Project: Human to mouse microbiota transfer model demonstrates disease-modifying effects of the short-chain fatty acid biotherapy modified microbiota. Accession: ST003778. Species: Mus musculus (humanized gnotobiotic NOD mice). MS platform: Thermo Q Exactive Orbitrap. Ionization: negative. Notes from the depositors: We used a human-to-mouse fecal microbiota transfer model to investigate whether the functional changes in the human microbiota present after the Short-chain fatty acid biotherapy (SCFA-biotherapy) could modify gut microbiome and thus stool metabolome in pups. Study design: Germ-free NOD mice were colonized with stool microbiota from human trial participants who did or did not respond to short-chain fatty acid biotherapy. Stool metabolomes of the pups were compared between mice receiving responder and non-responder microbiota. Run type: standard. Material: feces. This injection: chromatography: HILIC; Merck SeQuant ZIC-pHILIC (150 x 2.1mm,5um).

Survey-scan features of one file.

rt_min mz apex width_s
26.74 388.8336 2.5e5 399
26.74 305.8744 2.4e5 386
27.08 146.9658 2.1e6 6
27.09 167.9316 9.9e5 7
27.09 169.9287 3.1e5 7
27.12 96.9696 2.0e6 11
27.12 236.1053 7.4e5 10
27.12 98.9667 7.3e5 10
27.12 98.0246 5.2e5 15
27.12 111.0199 3.8e5 16
27.12 188.8974 2.6e5 6
27.12 114.0195 2.3e5 54
27.14 293.1757 2.3e6 12
27.14 113.0355 4.3e5 12
27.14 125.0355 3.8e5 15
27.16 235.9534 1.8e6 10
27.16 313.9307 5.8e5 8
27.16 286.9117 3.4e5 7
27.16 171.1389 2.7e5 11
27.17 256.9192 2.6e6 7
27.17 208.9344 1.3e6 8
27.17 258.9161 1.1e6 7
27.17 334.8965 9.7e5 6
27.17 154.9472 5.9e5 10
27.17 166.9836 5.5e5 11
27.17 210.9314 4.7e5 8
27.17 232.9246 4.1e5 8
27.17 99.0199 3.0e5 18
27.19 95.9800 1.6e6 10
27.19 106.0409 9.4e5 5
27.19 252.8840 7.1e5 7
27.19 254.8818 6.5e5 7
27.19 122.0359 5.2e5 17
27.19 107.0250 3.9e5 13
27.19 108.0202 3.3e5 19
27.19 137.0355 3.2e5 28
27.19 97.0406 3.0e5 18
27.19 121.0294 2.6e5 52
27.19 257.9186 2.5e5 6
27.19 121.0406 2.5e5 16
27.20 94.9805 2.8e7 10
27.20 172.9577 1.6e6 11
27.20 134.9730 3.0e5 9
27.22 136.0515 6.1e5 20
27.22 276.9314 4.6e5 8
27.22 250.9476 3.0e5 11
27.22 328.9247 2.4e5 10
27.23 198.9543 3.0e5 17
27.28 172.9698 3.6e5 21
27.28 230.1548 2.4e5 11
27.30 199.1702 2.1e6 29
27.33 148.0515 3.7e5 15
27.33 91.0300 3.4e5 15
27.33 111.0563 2.5e5 17
27.34 106.0409 2.5e6 11
27.34 109.0406 9.7e5 18
27.34 94.9927 6.6e5 10
27.34 132.0566 4.0e5 11
27.34 92.0253 3.6e5 15
27.34 134.0359 3.4e5 15
27.34 107.0360 3.4e5 10
27.34 145.0518 3.2e5 9
27.34 150.0671 3.0e5 14
27.34 110.0358 2.8e5 17
27.34 131.0361 2.8e5 8
27.34 124.0515 2.7e5 16
27.34 163.0624 2.6e5 15
27.34 120.0566 2.5e5 12
27.36 166.0542 6.4e6 30
27.40 116.9284 2.5e5 26
27.42 94.9928 6.0e5 8
27.42 531.2548 4.1e5 24
27.42 246.1497 3.5e5 16
27.43 288.1564 5.5e5 19
27.43 495.3226 4.7e5 18
27.43 512.3451 3.1e5 13
27.43 206.0466 2.5e5 32
27.45 228.2047 1.6e6 40
27.45 235.1702 1.0e6 19
27.45 250.1447 5.3e5 41
27.45 116.9344 3.3e5 97
27.45 279.2328 3.3e5 27
27.45 269.2485 3.1e5 24
27.46 255.2328 2.6e7 29
27.46 292.1917 1.1e6 18
27.46 241.2172 4.7e5 29
27.46 157.1232 3.8e5 56
27.46 138.0196 3.3e5 44
27.46 309.1735 2.7e5 28
27.46 492.8709 2.3e5 16
27.46 133.0657 2.3e5 16
27.48 281.2484 1.2e6 29
27.48 220.1467 5.6e5 23
27.48 160.0767 2.6e5 15
27.48 91.0219 2.4e5 28
27.49 451.3283 1.9e7 39
27.49 514.3249 1.3e7 76
27.49 513.3287 1.2e7 34
27.49 283.2641 1.0e7 23
27.49 739.4971 8.9e6 46
27.49 221.1546 2.5e6 19
27.49 235.1212 2.2e6 20
27.49 473.3104 7.7e5 33
27.49 237.1241 7.7e5 36
27.49 381.2029 5.9e5 19
27.49 761.4771 4.8e5 58
27.49 233.1544 4.7e5 16
27.49 276.1967 4.3e5 19
27.49 713.4732 4.1e5 75
27.51 225.1607 1.2e7 22
27.51 227.2015 1.1e7 40
27.51 677.4958 7.3e6 48
27.51 487.3053 3.5e6 38
27.51 261.1373 3.7e5 14
27.51 699.4777 3.4e5 57
27.51 490.8737 2.5e5 17
27.51 96.9599 2.4e5 53
27.53 205.1596 1.3e6 20
27.53 265.1476 7.9e5 40
27.53 103.0399 3.2e5 108
27.54 271.2278 2.4e5 32
27.56 94.9928 4.5e5 16
27.56 159.0845 2.5e5 19
27.68 106.0409 2.3e6 4
27.68 109.0406 5.5e5 4
27.68 107.0361 4.7e5 5
27.68 136.0515 3.1e5 6
27.68 132.0567 2.6e5 5
28.05 106.0409 9.3e5 5
28.09 535.2883 1.4e6 50
28.09 400.8674 2.8e5 25
28.12 123.9019 5.9e5 49
28.12 125.8997 3.9e5 45
28.19 531.2546 4.6e5 8
28.19 533.2526 4.1e5 8
28.37 288.1563 3.7e5 37
28.43 114.9362 6.7e5 113
28.56 106.0409 1.2e6 6
28.56 150.0923 4.2e5 115
28.64 150.0018 1.3e6 19
28.81 167.9316 2.9e5 91
29.05 146.9658 1.6e6 94
29.77 106.0409 3.0e6 4
29.77 109.0406 5.7e5 4
29.77 107.0361 3.6e5 5
29.77 132.0566 3.1e5 4
29.77 136.0515 2.7e5 4
29.77 91.0301 2.6e5 4
29.77 145.0517 2.6e5 4
29.77 163.0624 2.3e5 4
30.42 106.0410 1.1e6 7
31.10 106.0410 8.4e5 8
